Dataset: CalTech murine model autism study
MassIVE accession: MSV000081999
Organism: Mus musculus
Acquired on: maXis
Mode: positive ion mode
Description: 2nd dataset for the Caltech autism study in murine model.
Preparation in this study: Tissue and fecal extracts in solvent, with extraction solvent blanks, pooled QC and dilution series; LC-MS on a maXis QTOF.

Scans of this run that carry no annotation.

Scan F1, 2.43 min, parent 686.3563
129.1015:10 147.0661:8 183.1461:9 199.0698:15 200.0901:8 209.0870:9 213.1229:63 215.1311:9 253.0815:8 322.1249:8 329.1142:13 354.0406:8 373.1768:10 472.2424:14 493.2890:9 495.2527:11 495.2970:100 496.0766:10 496.2998:25 510.2175:10 532.2224:9 587.2469:9 667.2865:9 683.2518:9 683.2944:19 683.3502:12 684.3366:12 686.3539:15

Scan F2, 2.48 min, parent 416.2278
116.0719:9 135.0578:8 149.0592:9 159.0630:14 171.1519:11 175.0096:7 177.1008:7 177.1176:7 201.1210:11 202.1047:7 216.1239:79 217.1661:8 233.1536:9 243.1378:11 255.0740:7 272.1968:11 300.2019:9 312.2027:9 327.1086:10 344.7123:7 345.1655:10 347.1602:7 348.1307:7 389.0889:9 399.0357:8 409.1883:8 414.2422:9 416.2266:100

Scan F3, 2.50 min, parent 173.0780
86.0941:17 97.9918:7 102.9601:7 128.1053:15 129.9974:10 134.0642:7 145.0500:13 146.0600:9 149.0092:9 149.9397:16 150.0123:6 150.1112:13 169.1218:9 173.0807:100

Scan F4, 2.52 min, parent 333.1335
86.0976:20 123.0446:40 133.0624:18 145.0629:29 147.0448:17 149.0580:35 160.1347:21 173.1297:48 174.1350:15 175.0758:20 187.0783:21 187.1441:18 194.1329:16 197.1065:15 201.1233:26 205.0893:19 216.1022:19 255.1007:21 261.0912:28 263.1119:15 277.1228:16 279.0987:56 281.1115:20 288.1356:17 297.1131:100 298.1187:32 299.1642:22 300.1931:15

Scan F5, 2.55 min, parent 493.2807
86.0981:7 117.0752:5 119.0477:5 120.0537:14 121.0646:6 127.0840:5 155.1166:10 156.0783:6 182.0834:7 201.1258:6 227.1038:5 230.0853:6 251.0734:5 254.1051:5 258.1680:7 265.0838:10 266.0906:14 269.0831:5 279.1494:7 335.0337:7 348.1357:6 353.1090:6 379.1387:6 450.2352:9 464.2562:7 491.1634:6 491.2530:5 493.2798:100

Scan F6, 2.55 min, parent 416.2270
116.0720:11 120.0823:11 136.0751:18 143.0799:7 143.1235:7 145.0477:9 166.0869:8 174.0594:10 178.0910:8 202.1057:37 203.1393:9 216.1281:11 223.1081:35 224.1039:8 237.1025:7 237.1605:10 251.1044:22 255.0628:100 256.0658:21 257.0815:9 270.1276:7 272.0242:12 285.0577:8 293.0988:7 300.1848:9 401.1907:10 414.1546:19 416.2303:47

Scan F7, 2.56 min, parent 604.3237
174.0810:10 180.1011:13 184.0708:10 198.1062:14 206.1165:61 210.0861:12 215.1398:34 220.1293:20 276.2133:14 277.1903:13 297.1059:14 337.2311:10 347.1025:10 366.2176:13 385.2246:10 407.6803:10 442.2724:10 520.2820:34 533.2850:12 534.2769:10 550.2994:23 551.3085:10 586.3152:15 587.3129:14 601.2158:15 601.3187:10 602.3127:14 604.3271:100

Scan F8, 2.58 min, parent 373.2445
86.0951:25 87.0967:31 116.0712:21 129.0673:23 132.1030:66 186.0877:18 189.0573:14 190.0816:18 196.1433:74 197.1279:49 214.1509:32 224.1475:20 225.1247:26 242.1484:54 243.1356:30 271.1500:16 281.1045:14 306.7190:15 325.0945:15 339.1606:14 348.1097:15 351.1064:15 355.2311:27 356.2350:14 357.2260:19 363.6695:17 371.1760:19 373.2411:100

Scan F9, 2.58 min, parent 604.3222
150.0901:15 180.1032:32 190.0895:11 202.1085:16 206.1166:53 207.0982:15 214.0852:14 220.1320:11 231.1027:11 247.1104:12 277.1192:13 305.1302:15 343.2006:11 367.2263:13 373.2450:12 387.6733:13 431.2273:12 454.2454:12 507.2809:11 520.2507:12 520.2761:12 521.2877:14 550.2938:18 567.3600:55 568.3490:17 587.3192:14 602.1752:15 604.3179:100

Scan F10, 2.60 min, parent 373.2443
86.0975:58 88.0374:18 102.0573:26 116.0729:22 132.1032:38 143.1095:18 157.1331:80 185.1276:43 188.0708:24 189.1230:44 196.1429:29 205.0160:20 214.1581:32 215.1453:25 223.0299:100 225.1238:27 241.0390:88 242.0427:30 242.1541:63 243.1276:35 245.2005:24 253.1033:18 259.0469:18 355.2383:21 356.2198:21 371.0789:20 371.1854:41 373.2417:95

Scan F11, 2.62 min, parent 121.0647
91.0509:6 121.0658:100

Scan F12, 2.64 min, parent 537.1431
116.0726:2 129.1005:2 132.1027:3 187.0069:16 205.0182:38 206.0186:3 221.0114:3 222.9615:2 223.0269:60 224.0286:7 227.0158:2 241.0370:100 242.0386:6 259.0511:14 260.0494:2 279.1076:3 295.1251:3 297.1353:2 314.2100:6 318.1500:2 360.2431:2 371.0821:55 372.0843:8 389.0896:85 390.0959:14 391.0930:4 535.2496:4 535.3085:3

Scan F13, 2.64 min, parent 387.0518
102.0559:6 121.0650:24 146.0584:8 195.0102:7 219.0619:7 220.9887:45 221.9905:11 224.0716:8 230.9870:7 236.9855:6 237.0083:7 238.9993:73 239.9915:5 240.9982:10 256.1656:6 257.0066:10 275.0154:5 293.0931:5 294.1533:5 337.6562:7 351.0321:15 352.0359:10 369.0431:9 370.0471:5 385.0583:14 385.1866:6 385.2338:7 387.0510:100

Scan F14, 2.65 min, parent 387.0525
84.0463:7 85.0629:6 86.1002:7 117.0692:7 121.0640:16 130.0884:7 148.9816:7 196.0025:7 202.1043:11 219.0949:7 220.9895:37 221.9899:9 227.9953:6 231.9847:7 239.0006:100 241.0006:12 257.0641:9 301.1507:7 306.0833:7 317.8331:6 333.1899:9 351.0319:47 351.1059:6 368.1892:7 369.0434:14 380.4488:7 385.1808:7 387.0530:72

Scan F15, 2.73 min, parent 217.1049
111.0424:8 114.0656:8 129.9978:8 132.9601:7 133.9266:7 137.0811:7 139.0607:8 142.1183:7 147.0782:11 155.0137:5 155.9745:8 163.0683:11 173.0854:14 173.9845:9 184.9614:5 190.0575:17 217.1049:100

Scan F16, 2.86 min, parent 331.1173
86.0961:14 121.0661:17 123.0461:23 124.1211:11 145.0945:15 147.1196:11 149.0593:100 150.0600:27 161.0592:15 165.0544:16 166.0573:13 177.0587:17 182.0756:14 205.0894:13 211.0797:12 213.1241:15 213.1590:16 224.0769:14 241.0163:12 267.1032:12 274.1294:14 284.1651:15 295.0916:19 295.1780:13 308.0190:12 313.1031:35 323.1677:11 329.1797:18

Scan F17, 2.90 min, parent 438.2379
84.0794:8 86.0999:24 120.0813:14 129.1015:9 147.0438:61 148.0480:9 160.0955:7 204.1024:39 205.1050:9 215.1360:8 218.1172:9 219.0810:9 226.1120:10 250.0498:7 272.1618:14 274.1875:11 275.1729:20 279.1578:10 291.0673:20 292.2035:28 323.1241:12 333.1906:8 348.1186:49 364.1998:8 419.1980:24 420.2075:12 436.2243:74 438.2425:100

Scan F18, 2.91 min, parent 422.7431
84.0794:6 86.0969:18 120.0810:13 129.1013:4 141.1034:4 147.1121:26 156.1006:6 183.1111:4 184.1024:4 200.1407:7 201.1223:100 202.1243:10 209.0567:7 211.1020:5 226.0788:4 229.1201:22 244.0955:23 260.1945:9 292.1287:4 298.1392:4 357.1741:6 365.2348:8 370.2306:4 405.2199:4 413.7456:4 414.2323:8 414.7481:4 422.7430:44

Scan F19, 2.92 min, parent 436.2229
123.1156:8 147.0430:22 173.1291:9 175.0715:8 177.0558:9 180.0916:10 201.1262:21 213.1589:17 245.1329:9 263.1676:9 291.0661:13 291.1588:9 292.2116:9 293.0580:12 294.2114:10 316.1417:9 327.1276:11 337.1762:11 348.1204:56 349.1255:9 385.2603:9 409.7733:10 417.1230:9 419.2012:11 420.1960:9 434.1135:15 434.1950:9 436.2256:100

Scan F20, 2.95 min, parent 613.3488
129.1055:10 147.1095:8 177.1230:9 183.1493:9 190.0529:12 201.1206:8 209.1013:10 214.1208:8 217.1290:10 246.1322:10 261.1626:10 296.0876:8 310.0881:9 310.1393:8 325.1577:8 329.1183:12 336.9983:8 371.3501:9 423.1861:11 427.1861:8 499.2018:9 534.0893:8 605.5804:8 610.2861:8 610.3610:11 611.1744:8 611.3535:12 613.3435:100

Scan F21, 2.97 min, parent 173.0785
113.9711:4 129.9924:6 131.9317:6 132.9618:5 142.9527:9 149.9318:4 150.0159:6 150.0671:10 150.1086:8 167.0093:16 173.0777:100

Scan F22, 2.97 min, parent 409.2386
84.0799:7 86.0953:18 98.9818:7 110.0692:15 120.0797:69 129.1019:8 139.0915:7 166.0895:7 177.1039:7 189.1259:13 191.1151:24 194.1204:12 209.1040:8 212.1300:6 216.1357:8 217.1367:18 219.1138:10 233.1654:7 249.1201:7 257.0871:12 276.1312:25 284.1579:8 340.2077:8 358.2114:9 407.1655:7 407.2283:37 407.6817:8 409.2371:100

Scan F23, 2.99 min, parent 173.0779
84.0806:15 90.9478:8 97.0669:12 113.9625:12 116.0659:9 131.9319:7 132.9558:9 139.0132:10 149.0002:5 149.9073:11 149.9354:11 154.9695:12 156.9777:9 173.0763:100

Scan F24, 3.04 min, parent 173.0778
111.9863:7 131.9244:11 132.9580:19 150.0153:11 150.9669:14 151.9423:13 151.9884:10 170.9289:6 173.0796:100

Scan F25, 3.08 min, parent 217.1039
82.0711:5 84.0794:9 107.0445:5 123.9813:9 129.0705:10 134.9953:8 137.1286:8 150.9659:7 157.1222:6 169.9824:7 174.9640:10 188.9806:9 191.9889:7 195.0501:6 199.1316:5 217.1029:100

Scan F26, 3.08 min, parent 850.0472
142.1781:5 151.9861:4 154.0498:4 177.0945:5 217.1314:5 220.0342:5 229.0462:4 247.1560:6 248.9205:7 311.1036:5 341.0795:4 391.9286:5 393.1707:4 399.1126:4 413.6851:5 426.2068:5 455.2554:4 583.9628:5 654.3370:4 675.9751:18 733.3107:5 807.9951:100 809.0126:12 810.0274:4 846.3988:5 847.3481:7 848.3424:4 850.0444:39

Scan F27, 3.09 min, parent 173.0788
110.0999:9 113.0964:7 115.0541:9 121.0035:9 125.9627:11 128.0162:6 131.9143:10 139.0787:9 142.0654:8 149.0047:25 149.9453:13 150.0059:8 155.9705:14 158.1007:7 167.0143:17 173.0783:100

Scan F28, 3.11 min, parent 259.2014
86.0966:29 131.0896:6 134.0973:7 134.9741:8 139.0339:7 139.1102:8 146.1156:24 160.1348:85 161.1373:15 171.0417:6 198.0764:12 198.1425:8 199.1077:6 200.0807:7 208.9963:7 213.1528:8 218.0076:5 225.1547:5 228.1211:12 232.0960:7 242.0966:5 251.1482:9 259.1983:100

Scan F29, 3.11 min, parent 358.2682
81.0705:15 86.0975:30 119.0890:10 123.1153:22 132.1072:10 143.0965:21 199.1818:28 202.1102:47 216.1199:24 227.1420:15 227.1752:100 228.1630:13 244.7916:11 245.1832:29 250.1545:20 254.1852:11 269.0503:12 289.1372:11 296.1021:16 303.1153:10 303.1502:13 314.1871:12 317.1100:10 339.0790:11 342.2312:28 350.1443:11 356.1856:12 358.2643:31

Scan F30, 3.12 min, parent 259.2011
86.0984:11 98.9755:5 117.0672:5 130.0623:6 131.9757:5 133.0641:4 134.9939:4 142.0638:4 145.0633:5 146.1248:9 150.9680:4 150.9817:5 160.1322:53 164.0938:8 176.0694:4 195.0137:5 200.0027:5 202.0561:6 209.0628:4 212.0196:7 219.0788:5 221.9856:4 225.1194:5 230.0636:4 232.0954:4 240.0571:6 257.1162:4 259.2014:100

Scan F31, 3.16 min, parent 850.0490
175.9876:10 187.1122:6 190.0519:6 196.0137:6 236.9632:6 241.0849:7 257.0869:6 259.1646:6 311.1257:6 371.0591:7 371.1062:6 431.9402:7 463.2098:6 495.4200:6 500.1626:7 537.1994:6 556.2977:6 655.9979:6 675.9730:9 725.8628:6 728.4263:6 733.7294:6 807.8918:7 808.0009:100 809.0113:21 846.3682:10 848.3187:6 850.0454:26

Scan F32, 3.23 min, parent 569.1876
107.0509:40 171.0639:21 181.0487:25 194.1222:22 195.1116:21 216.1243:23 217.0515:21 259.0576:23 284.1910:23 328.0824:28 341.0990:32 377.1057:27 383.1130:29 401.1237:46 419.0977:21 420.1152:25 449.1208:40 455.1400:25 474.2742:21 515.1537:26 523.7584:26 533.1651:100 551.1749:24 566.2742:25 566.3136:27 567.2451:27 567.3738:22 569.1841:30

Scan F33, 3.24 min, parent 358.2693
86.0956:100 123.0411:11 135.0848:12 144.1004:12 156.0771:17 170.0603:16 182.8670:11 199.1824:88 200.1821:15 226.0612:11 227.1775:89 228.1787:13 245.1817:23 252.0772:11 263.0761:14 283.1245:19 293.1547:13 319.1797:14 325.0666:17 325.1069:16 334.1003:12 342.1294:15 348.1971:15 351.7025:11 356.1467:24 356.2012:14 356.2429:16 358.2690:54

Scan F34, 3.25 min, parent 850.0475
156.1191:6 168.0521:6 171.1118:8 204.0852:6 229.1160:7 241.1622:7 245.9399:8 302.1098:10 304.2102:7 319.9430:7 359.9491:6 365.1272:6 382.2057:7 386.1428:11 440.5110:7 471.9585:6 533.2481:7 539.2908:7 543.9528:6 564.9647:7 663.7445:6 675.9507:8 700.1405:6 712.3844:7 807.9986:100 809.0028:29 847.4631:10 850.0399:13

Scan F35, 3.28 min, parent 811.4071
86.0952:31 132.0847:19 153.0539:16 173.0577:16 186.1314:19 230.1123:100 241.8736:16 257.1089:16 260.1402:22 262.1603:18 281.0796:16 354.1092:18 359.2719:17 383.0940:18 412.2305:17 476.1241:17 522.2291:18 526.1911:23 562.6479:18 623.7244:19 685.2501:30 736.8708:21 764.3844:23 795.7491:18 807.3220:19 808.3372:39 808.3900:24 811.4098:84

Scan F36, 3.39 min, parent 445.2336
83.0870:8 86.0671:8 86.0961:14 137.0617:15 163.0664:7 171.0330:8 245.1853:11 249.1592:9 250.1418:60 263.1332:8 265.0026:11 267.1699:77 268.1826:11 279.0694:8 282.1602:8 299.2407:9 322.6679:10 331.2581:8 362.1212:10 367.1992:15 385.0432:9 403.0378:11 422.0509:9 430.2760:10 438.8241:9 442.5191:8 443.2137:9 445.2370:100

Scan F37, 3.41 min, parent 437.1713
182.0530:8 193.0484:8 227.1151:9 254.1299:12 263.0728:8 265.0823:10 272.1031:9 277.0983:8 296.1017:9 299.1555:8 306.0470:22 318.0758:8 348.0820:18 349.0696:22 366.0993:11 367.0971:11 375.1406:9 378.0977:91 379.0965:23 386.1512:11 418.1598:8 419.2393:14 420.1376:38 421.1415:12 423.1577:12 425.7214:8 435.2781:11 437.1682:100

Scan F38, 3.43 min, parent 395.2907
110.8855:15 137.0966:14 142.0793:16 144.0513:13 158.1156:13 177.0718:20 209.1372:15 215.1080:19 234.0902:15 240.1656:21 241.0991:13 260.0926:14 271.1700:23 280.0824:13 309.1127:19 321.6749:14 329.1259:14 331.0297:13 337.1971:17 353.1348:16 360.3650:15 377.2307:18 377.2786:23 377.3007:20 378.2774:17 385.2015:19 393.2124:13 395.2924:100

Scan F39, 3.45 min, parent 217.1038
91.8754:4 116.9763:7 117.0694:7 128.1093:7 138.0896:11 142.9535:8 150.9665:7 161.0946:9 164.8185:5 168.9682:6 173.9829:10 174.9662:5 183.0208:10 183.1111:6 184.1257:9 188.1207:5 189.9839:7 193.9578:11 194.9424:7 206.0891:10 217.1066:100

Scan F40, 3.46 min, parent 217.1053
81.0681:12 93.0573:10 137.0909:11 147.9946:16 150.9690:14 156.1386:8 167.0694:11 170.1001:8 174.9474:7 184.0454:11 201.1103:10 212.9898:12 217.1019:100

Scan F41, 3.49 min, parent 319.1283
84.0810:20 121.0327:15 131.0686:17 134.0565:17 160.0781:21 167.0548:23 188.0706:90 188.1105:16 189.1323:15 194.0796:15 200.0711:19 200.1083:33 211.0995:17 214.0876:59 216.1497:24 229.1070:39 240.0849:19 242.0811:19 247.1314:17 256.0963:100 257.1007:19 274.1091:55 284.0135:21 284.0946:90 299.2042:16 302.1045:92 303.1080:57 319.1263:69

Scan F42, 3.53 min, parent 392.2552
86.0961:41 120.0817:100 123.0569:11 137.0587:35 138.0654:11 183.0858:10 197.1666:24 227.1786:15 233.1677:42 245.1900:26 261.1624:45 284.1888:14 285.1166:23 288.2357:11 324.0738:13 328.1244:12 336.2322:11 343.9278:11 351.2141:11 354.2501:18 355.1217:12 358.1410:16 363.1172:10 373.1136:13 389.6641:11 390.2355:17 390.2724:18 392.2582:40

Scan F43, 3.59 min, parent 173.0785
97.9933:8 99.1026:8 110.1030:6 113.0602:7 116.0600:5 131.9281:4 132.0067:6 132.9669:7 139.0195:7 149.9615:4 150.0108:12 150.9552:6 155.1013:8 158.0148:7 167.1079:5 167.9465:5 173.0785:100

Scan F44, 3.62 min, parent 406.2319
86.0958:60 100.0763:14 112.1132:23 130.0700:14 135.0726:19 169.1346:33 170.1469:14 190.9588:16 197.1323:29 203.0757:17 213.1584:100 241.1535:90 242.1715:14 246.1306:15 270.1899:15 271.1034:22 281.0802:25 313.1023:37 353.1791:15 353.2455:16 355.1101:20 364.7902:15 365.1692:18 371.2627:36 373.1259:22 383.2256:15 395.7312:21 404.2228:29

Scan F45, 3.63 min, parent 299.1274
107.0480:37 130.0673:21 131.0484:31 133.0650:73 134.0712:22 145.0626:19 149.0389:15 149.0598:35 168.0863:16 169.0730:23 173.1003:15 183.1212:14 198.1265:23 202.1102:26 218.0674:15 241.0904:24 245.0971:20 258.1194:19 263.1087:28 265.1369:22 271.1974:22 278.0201:15 281.1161:100 282.1212:26 283.1239:17 289.0475:18 297.2056:14 299.1245:71

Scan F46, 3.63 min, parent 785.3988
132.0832:62 133.0857:19 182.0790:21 185.1143:13 213.1246:42 219.0176:14 247.0896:20 260.1429:18 279.0964:19 279.1318:15 287.0584:13 288.1361:42 314.1315:13 387.2027:47 443.2420:14 445.1653:22 446.1879:13 465.1987:16 528.7119:13 529.2913:13 532.0826:18 545.2913:29 546.2831:17 573.2870:51 580.9273:13 617.8234:13 741.9323:14 785.4020:100

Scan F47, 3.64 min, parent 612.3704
86.1001:47 133.0475:16 155.0785:18 157.1387:21 158.1363:29 177.0501:18 180.1028:16 193.0515:23 197.1297:24 210.1274:22 226.1547:16 230.0992:16 242.1470:19 263.0968:18 270.1750:19 285.1761:17 326.1926:19 343.1683:18 357.2634:17 385.1573:17 400.1745:18 454.3044:24 501.1533:17 504.2630:18 596.2792:17 609.3272:41 610.3174:18 612.3732:100

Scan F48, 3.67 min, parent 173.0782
109.9604:8 121.0073:6 131.9269:5 132.0035:13 132.9570:8 145.0675:8 149.9416:11 150.0089:10 167.9784:13 173.0790:100

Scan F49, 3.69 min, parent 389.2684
131.0873:19 155.0861:36 183.1173:18 211.1506:18 220.0595:14 237.1689:15 249.0547:16 255.0629:17 255.1660:15 263.0702:15 264.0617:15 270.1875:16 271.2041:22 279.0613:20 280.0777:14 307.1987:14 319.0607:24 323.0880:25 323.2095:18 333.2334:15 335.2315:15 348.2565:17 351.0866:100 351.2303:13 352.0905:22 353.2392:45 371.2542:31 373.2651:21

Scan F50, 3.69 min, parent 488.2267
114.0692:13 116.0746:13 138.0928:38 168.0667:17 170.0613:16 171.0647:12 182.0832:14 198.1020:15 205.0950:13 229.1521:22 255.0709:11 269.0512:11 302.1468:30 315.1949:11 335.0475:16 345.1565:29 348.8701:12 349.1401:100 363.7468:12 385.2009:19 422.8655:11 423.2861:12 450.3048:17 453.1166:12 471.2076:11 474.1726:13 486.2236:36 488.2279:55

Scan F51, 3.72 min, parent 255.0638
81.0701:12 108.0938:15 116.0143:13 131.0059:14 137.0302:9 138.0258:9 155.9763:7 175.1140:14 179.1455:10 184.0592:10 191.1469:9 195.0245:7 195.1212:12 195.1418:16 212.9496:14 225.1783:12 226.0953:11 227.0687:15 239.1218:13 239.1469:25 244.1321:16 248.0872:13 255.0650:100
